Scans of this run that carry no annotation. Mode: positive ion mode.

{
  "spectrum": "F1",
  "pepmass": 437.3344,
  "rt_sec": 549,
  "mass": [107.967,135.006,162.912,165.095,184.891,243.939,252.876,262.817,271.147,320.866,321.152,365.222,417.780,437.338],
  "rel": [0.116,0.083,0.083,0.086,0.405,0.106,0.133,0.106,0.110,0.326,0.100,0.106,0.100,1.000]
}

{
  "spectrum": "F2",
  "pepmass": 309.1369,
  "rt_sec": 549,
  "mass": [97.101,168.112,179.180,211.135,221.190,240.976,240.995,307.223],
  "rel": [0.600,0.486,1.000,0.543,0.628,0.543,0.771,0.628]
}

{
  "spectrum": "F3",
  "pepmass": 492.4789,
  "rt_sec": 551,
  "mass": [127.110,158.964,224.237,236.207,236.235,237.242,254.248,264.272,265.276,282.277,283.286,453.338,475.482,492.481],
  "rel": [0.053,0.111,0.104,0.056,0.682,0.102,0.076,1.000,0.321,0.268,0.115,0.116,0.073,0.601]
}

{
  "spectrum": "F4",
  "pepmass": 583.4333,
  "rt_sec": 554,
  "mass": [107.963,123.116,228.833,257.206,259.237,264.141,264.258,277.954,299.247,549.480,568.500,581.431,581.901,583.435],
  "rel": [0.025,0.027,0.037,0.041,0.030,0.026,0.046,0.029,0.028,0.026,0.048,0.041,0.025,1.000]
}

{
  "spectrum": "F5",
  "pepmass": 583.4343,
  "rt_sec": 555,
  "mass": [80.948,90.978,179.147,183.180,190.893,235.157,236.239,264.271,265.143,276.992,300.140,388.841,568.523,583.434],
  "rel": [0.126,0.068,0.051,0.044,0.044,0.056,0.040,0.075,0.061,0.045,0.040,0.040,0.054,1.000]
}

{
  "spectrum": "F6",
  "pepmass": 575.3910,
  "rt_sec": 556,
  "mass": [90.977,137.056,200.951,204.174,243.950,408.877,440.889,457.288,507.306,507.403,508.400,509.412,573.375,573.500],
  "rel": [0.159,0.033,0.041,0.027,0.026,0.026,0.031,0.028,0.025,1.000,0.293,0.039,0.041,0.057]
}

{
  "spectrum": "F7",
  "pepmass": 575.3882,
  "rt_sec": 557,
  "mass": [90.977,257.212,285.235,307.230,325.204,336.933,465.304,507.246,507.299,507.402,508.406,509.410,510.400,573.441],
  "rel": [0.196,0.036,0.030,0.031,0.017,0.018,0.020,0.018,0.026,1.000,0.301,0.058,0.023,0.039]
}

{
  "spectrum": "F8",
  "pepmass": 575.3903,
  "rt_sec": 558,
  "mass": [90.976,240.910,256.010,313.274,354.938,507.147,507.333,507.400,508.348,508.408,509.411,572.405,573.290,573.450],
  "rel": [0.115,0.031,0.053,0.030,0.033,0.030,0.062,1.000,0.049,0.340,0.077,0.032,0.027,0.050]
}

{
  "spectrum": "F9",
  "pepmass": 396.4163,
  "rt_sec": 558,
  "mass": [90.976,144.139,158.961,169.034,182.897,199.057,200.853,226.953,262.183,280.158,284.814,365.742,389.724,396.421],
  "rel": [0.076,0.080,0.121,0.041,0.028,0.028,0.031,0.100,0.025,0.033,0.058,0.041,0.029,1.000]
}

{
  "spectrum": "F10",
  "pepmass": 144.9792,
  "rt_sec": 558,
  "mass": [117.980,121.965,122.972,123.961,131.962,132.964,144.980],
  "rel": [0.011,1.000,0.010,0.031,0.104,0.014,0.182]
}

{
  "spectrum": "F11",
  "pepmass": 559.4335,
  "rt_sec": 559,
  "mass": [157.124,158.963,226.953,236.881,263.259,264.271,265.269,282.281,284.915,352.806,510.869,544.516,556.549,559.434],
  "rel": [0.086,0.147,0.162,0.080,0.078,0.304,0.136,0.209,0.067,0.078,0.069,0.266,0.076,1.000]
}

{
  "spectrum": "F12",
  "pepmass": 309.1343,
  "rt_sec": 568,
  "mass": [158.964,162.091,172.985,208.210,227.115,292.146,307.116,307.160,307.221,309.130],
  "rel": [0.063,0.057,0.067,0.110,0.070,0.117,0.067,0.067,0.053,1.000]
}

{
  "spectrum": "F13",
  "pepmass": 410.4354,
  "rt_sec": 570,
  "mass": [128.953,153.024,167.146,172.167,186.182,223.095,307.159,380.142,410.436],
  "rel": [0.072,0.084,0.066,0.147,0.081,0.056,0.056,0.075,1.000]
}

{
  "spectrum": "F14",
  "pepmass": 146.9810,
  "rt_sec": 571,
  "mass": [119.976,121.967,122.966,123.963,124.970,125.967,133.959,146.978],
  "rel": [0.029,0.024,0.041,1.000,0.019,0.027,0.105,0.222]
}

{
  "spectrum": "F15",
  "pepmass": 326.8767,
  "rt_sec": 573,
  "mass": [90.976,91.129,91.983,118.969,158.963,188.981,190.971,220.873,237.117,258.889,261.894,263.890,286.985,310.305],
  "rel": [1.000,0.060,0.058,0.079,0.398,0.079,0.053,0.060,0.060,0.093,0.088,0.095,0.067,0.056]
}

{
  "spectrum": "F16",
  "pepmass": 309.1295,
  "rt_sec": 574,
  "mass": [90.976,93.067,168.075,176.110,177.099,179.072,211.097,222.976,251.093,283.973,285.008,290.149,307.146,309.134],
  "rel": [0.056,0.075,0.054,0.049,0.047,0.042,0.054,0.052,0.047,0.054,0.042,0.066,0.103,1.000]
}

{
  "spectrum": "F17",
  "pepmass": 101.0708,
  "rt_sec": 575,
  "mass": [99.005,101.070],
  "rel": [0.055,1.000]
}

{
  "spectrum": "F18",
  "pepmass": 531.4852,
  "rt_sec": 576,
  "mass": [90.976,123.112,134.089,158.964,164.923,165.091,226.954,324.288,341.199,362.929,415.243,529.356,529.482,531.487],
  "rel": [0.049,0.022,0.021,0.058,0.030,0.041,0.211,0.019,0.019,0.029,0.020,0.023,0.021,1.000]
}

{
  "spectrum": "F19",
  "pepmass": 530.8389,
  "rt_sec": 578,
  "mass": [90.976,147.014,158.962,191.072,226.951,238.948,256.911,257.213,358.889,455.205,500.911,514.128,515.430,529.133],
  "rel": [0.408,0.079,0.458,0.081,1.000,0.068,0.073,0.113,0.084,0.089,0.076,0.079,0.086,0.068]
}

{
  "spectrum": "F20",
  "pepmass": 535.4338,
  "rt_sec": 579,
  "mass": [243.028,264.263,281.293,282.279,300.317,305.131,321.050,362.945,368.941,454.982,489.797,532.503,533.355,535.435],
  "rel": [0.076,0.076,0.102,0.107,0.070,0.074,0.057,0.057,0.054,0.072,0.085,0.096,0.087,1.000]
}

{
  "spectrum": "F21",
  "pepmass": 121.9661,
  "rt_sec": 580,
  "mass": [94.066,105.043,121.965],
  "rel": [0.059,0.057,1.000]
}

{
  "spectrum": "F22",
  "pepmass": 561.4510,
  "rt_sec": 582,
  "mass": [90.976,125.132,155.103,158.963,161.130,207.171,226.943,263.236,309.340,551.757,558.463,559.382,559.514,561.447],
  "rel": [0.594,0.358,0.151,0.264,0.208,0.222,0.170,0.203,0.193,0.165,0.179,0.637,0.500,1.000]
}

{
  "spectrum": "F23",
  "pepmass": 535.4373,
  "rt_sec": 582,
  "mass": [90.976,124.014,188.034,208.264,252.270,256.258,264.270,265.274,282.279,502.499,520.506,521.511,533.830,535.434],
  "rel": [0.076,0.059,0.055,0.065,0.116,0.081,1.000,0.172,0.383,0.084,0.443,0.131,0.057,0.505]
}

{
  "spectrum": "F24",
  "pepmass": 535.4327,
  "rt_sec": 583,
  "mass": [106.095,121.098,236.228,252.269,264.270,265.265,282.279,283.281,490.508,502.494,520.515,521.507,532.471,535.432],
  "rel": [0.028,0.025,0.037,0.036,1.000,0.071,0.142,0.058,0.034,0.058,0.375,0.088,0.026,0.287]
}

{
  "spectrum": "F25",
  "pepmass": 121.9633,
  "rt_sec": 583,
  "mass": [83.058,121.965],
  "rel": [0.063,1.000]
}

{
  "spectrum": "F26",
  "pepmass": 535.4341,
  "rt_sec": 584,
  "mass": [93.069,165.167,221.234,236.234,252.270,256.267,264.269,265.271,282.277,471.793,502.497,520.509,521.512,535.435],
  "rel": [0.015,0.018,0.014,0.018,0.105,0.024,1.000,0.169,0.156,0.016,0.056,0.490,0.091,0.613]
}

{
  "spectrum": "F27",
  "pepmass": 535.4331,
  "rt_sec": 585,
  "mass": [107.085,236.238,252.269,256.257,264.269,265.273,282.280,283.283,490.503,502.513,503.504,520.509,521.512,535.432],
  "rel": [0.016,0.045,0.098,0.017,1.000,0.066,0.128,0.020,0.018,0.032,0.015,0.421,0.093,0.164]
}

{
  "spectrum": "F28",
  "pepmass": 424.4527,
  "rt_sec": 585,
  "mass": [90.975,135.115,200.186,200.202,222.056,228.206,228.237,256.263,257.258,319.166,321.148,357.001,422.237,424.453],
  "rel": [0.040,0.034,0.044,0.066,0.034,0.034,0.075,0.053,0.031,0.034,0.049,0.044,0.065,1.000]
}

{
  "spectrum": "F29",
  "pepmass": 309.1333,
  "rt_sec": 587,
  "mass": [134.102,138.066,167.037,182.888,252.159,307.192,307.281,309.130],
  "rel": [0.055,0.053,0.046,0.057,0.043,0.043,0.041,1.000]
}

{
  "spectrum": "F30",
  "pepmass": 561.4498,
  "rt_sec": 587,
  "mass": [90.976,107.085,226.956,252.269,262.249,264.270,265.274,285.241,432.463,546.524,547.527,559.382,559.521,561.448],
  "rel": [0.058,0.038,0.040,0.057,0.056,0.188,0.051,0.046,0.038,0.213,0.041,0.102,0.124,1.000]
}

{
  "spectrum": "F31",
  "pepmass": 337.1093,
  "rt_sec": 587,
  "mass": [81.071,107.090,123.082,253.084,319.306,335.100,335.181,335.218,337.104],
  "rel": [0.076,0.082,0.064,0.032,0.046,0.032,0.034,0.040,1.000]
}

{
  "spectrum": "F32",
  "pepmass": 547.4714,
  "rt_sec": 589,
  "mass": [80.994,125.131,211.205,212.216,262.248,298.349,407.502,470.527,522.271,544.501,544.536,545.411,545.578,547.473],
  "rel": [0.100,0.067,0.079,0.077,0.084,0.348,0.067,0.063,0.065,0.091,0.135,0.091,0.072,1.000]
}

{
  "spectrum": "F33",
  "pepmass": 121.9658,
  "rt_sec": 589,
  "mass": [82.064,98.949,121.965],
  "rel": [0.049,0.095,1.000]
}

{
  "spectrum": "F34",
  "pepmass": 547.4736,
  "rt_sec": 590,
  "mass": [95.085,96.090,121.092,135.117,149.135,153.052,262.250,296.334,298.352,544.393,545.335,545.365,545.412,547.470],
  "rel": [0.082,0.066,0.063,0.066,0.057,0.055,0.074,0.074,0.125,0.059,0.061,0.055,0.129,1.000]
}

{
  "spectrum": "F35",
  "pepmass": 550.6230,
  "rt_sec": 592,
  "mass": [81.076,263.031,264.279,281.131,297.336,298.344,299.354,384.975,505.388,528.940,547.310,547.480,548.338,550.630],
  "rel": [0.035,0.026,0.030,0.028,0.028,0.168,0.053,0.028,0.026,0.027,0.028,0.069,0.027,1.000]
}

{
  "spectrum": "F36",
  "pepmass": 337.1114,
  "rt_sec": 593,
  "mass": [85.103,90.975,122.094,177.997,223.092,263.110,317.263,335.200,337.108],
  "rel": [0.074,0.057,0.049,0.052,0.054,0.047,0.052,0.042,1.000]
}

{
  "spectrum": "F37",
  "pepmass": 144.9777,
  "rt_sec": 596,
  "mass": [75.941,98.950,103.957,119.973,121.965,123.960,131.961,132.961],
  "rel": [0.013,0.011,0.022,0.013,1.000,0.040,0.133,0.017]
}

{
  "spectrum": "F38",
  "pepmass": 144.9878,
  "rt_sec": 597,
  "mass": [98.956,101.070,121.965,122.970,123.965,131.962,133.961],
  "rel": [0.013,0.013,1.000,0.042,0.041,0.121,0.024]
}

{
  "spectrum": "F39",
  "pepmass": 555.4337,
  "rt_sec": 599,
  "mass": [178.097,203.050,273.181,274.178,278.281,279.257,299.201,327.230,328.233,512.947,530.589,551.639,552.641,555.436],
  "rel": [0.061,0.066,0.164,0.058,0.058,0.071,0.111,0.371,0.134,0.053,0.083,0.091,0.338,1.000]
}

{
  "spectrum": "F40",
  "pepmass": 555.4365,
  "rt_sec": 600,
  "mass": [245.058,251.121,252.970,255.127,273.181,274.184,327.229,328.235,333.168,552.535,552.636,553.296,553.359,555.438],
  "rel": [0.065,0.068,0.068,0.082,0.327,0.166,0.703,0.079,0.068,0.082,0.173,0.075,0.107,1.000]
}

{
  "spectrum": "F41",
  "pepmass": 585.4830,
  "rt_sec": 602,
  "mass": [175.958,253.978,303.225,357.152,379.132,402.953,447.816,449.976,480.963,582.367,582.451,582.851,583.447,585.486],
  "rel": [0.047,0.059,0.108,0.045,0.051,0.059,0.047,0.057,0.049,0.155,0.081,0.135,0.062,1.000]
}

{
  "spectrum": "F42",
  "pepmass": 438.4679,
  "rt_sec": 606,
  "mass": [155.144,199.077,209.108,226.946,232.056,234.026,257.021,265.141,270.991,303.165,372.129,372.166,398.059,438.470],
  "rel": [0.049,0.064,0.041,0.043,0.049,0.056,0.060,0.056,0.043,0.064,0.058,0.041,0.043,1.000]
}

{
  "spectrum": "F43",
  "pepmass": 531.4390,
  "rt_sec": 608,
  "mass": [211.036,225.257,226.956,256.946,268.970,296.994,343.113,397.831,443.157,460.177,524.587,528.193,531.442],
  "rel": [0.054,0.040,0.200,0.085,0.058,0.036,0.047,0.036,0.047,0.043,0.043,0.061,1.000]
}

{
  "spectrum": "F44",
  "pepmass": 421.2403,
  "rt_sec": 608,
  "mass": [90.976,137.051,141.093,146.984,198.997,210.119,221.053,262.070,266.045,321.153,334.168,376.166,419.246,421.235],
  "rel": [0.080,0.052,0.098,0.060,0.092,0.057,0.175,0.075,0.086,0.080,0.057,0.066,0.089,1.000]
}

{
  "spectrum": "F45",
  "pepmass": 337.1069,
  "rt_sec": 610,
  "mass": [81.069,93.069,139.088,203.064,215.137,223.093,265.181,268.996,269.068,331.806],
  "rel": [0.963,0.815,0.778,1.000,0.963,0.778,0.815,0.852,0.852,0.666]
}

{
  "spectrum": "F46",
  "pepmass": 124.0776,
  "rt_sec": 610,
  "mass": [83.060,96.079,110.960],
  "rel": [1.000,0.195,0.448]
}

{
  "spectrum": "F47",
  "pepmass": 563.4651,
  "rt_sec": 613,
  "mass": [90.976,158.967,226.951,326.869,362.923,430.915,560.365,560.398,560.441,560.522,561.331,561.395,561.523,563.462],
  "rel": [0.122,0.288,0.702,0.107,0.329,0.270,0.179,0.144,0.094,0.492,0.317,0.151,0.169,1.000]
}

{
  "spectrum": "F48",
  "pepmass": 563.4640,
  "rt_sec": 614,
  "mass": [160.975,226.955,235.090,282.276,285.251,363.934,520.004,520.105,560.388,560.524,561.160,561.323,561.462,563.468],
  "rel": [0.064,0.163,0.055,0.071,0.076,0.055,0.060,0.060,0.119,0.167,0.067,0.358,0.087,1.000]
}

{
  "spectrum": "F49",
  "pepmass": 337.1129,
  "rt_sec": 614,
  "mass": [201.984,205.113,265.183,269.102,283.813,284.080,335.092,335.226,335.319],
  "rel": [0.596,0.462,0.365,0.346,0.365,0.462,0.558,1.000,0.442]
}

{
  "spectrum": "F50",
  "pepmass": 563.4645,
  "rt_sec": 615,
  "mass": [165.089,226.952,376.941,515.327,516.323,557.879,559.519,560.383,560.481,560.516,561.310,561.406,561.524,563.470],
  "rel": [0.039,0.043,0.045,0.040,0.061,0.039,0.058,0.101,0.064,0.095,0.111,0.123,0.059,1.000]
}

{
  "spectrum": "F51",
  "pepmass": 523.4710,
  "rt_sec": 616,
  "mass": [81.070,96.070,137.131,138.135,179.168,211.209,254.144,271.289,401.260,434.218,457.281,520.585,521.296,523.474],
  "rel": [0.068,0.053,0.084,0.066,0.056,0.063,0.076,0.086,0.078,0.053,0.101,0.068,0.096,1.000]
}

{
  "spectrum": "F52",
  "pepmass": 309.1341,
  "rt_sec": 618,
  "mass": [113.067,207.096,230.020,259.083,266.163,268.305,270.280,307.198],
  "rel": [0.449,0.429,0.490,0.347,0.388,0.408,0.530,1.000]
}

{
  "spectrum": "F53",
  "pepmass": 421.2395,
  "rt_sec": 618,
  "mass": [146.980,221.056,321.142,324.190,401.809,419.231,419.268,421.235],
  "rel": [0.094,0.104,0.074,0.058,0.110,0.084,0.078,1.000]
}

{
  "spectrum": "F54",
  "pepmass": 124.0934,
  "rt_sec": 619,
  "mass": [83.059],
  "rel": [1.000]
}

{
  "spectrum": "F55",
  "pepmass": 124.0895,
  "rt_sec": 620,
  "mass": [82.048,83.059,124.086],
  "rel": [0.017,0.022,1.000]
}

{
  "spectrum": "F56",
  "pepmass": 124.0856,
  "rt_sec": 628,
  "mass": [82.065,83.061,107.057,124.087],
  "rel": [0.008,0.044,0.024,1.000]
}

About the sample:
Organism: Homo sapiens
MS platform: impact
Run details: extract: ethanol-water (9:1); material: feces; clinical group: healthy; method: C18 reverse phase, ESI positive, Maxis Impact HD; time: day 12
Title: Malawi Legume Study
Repository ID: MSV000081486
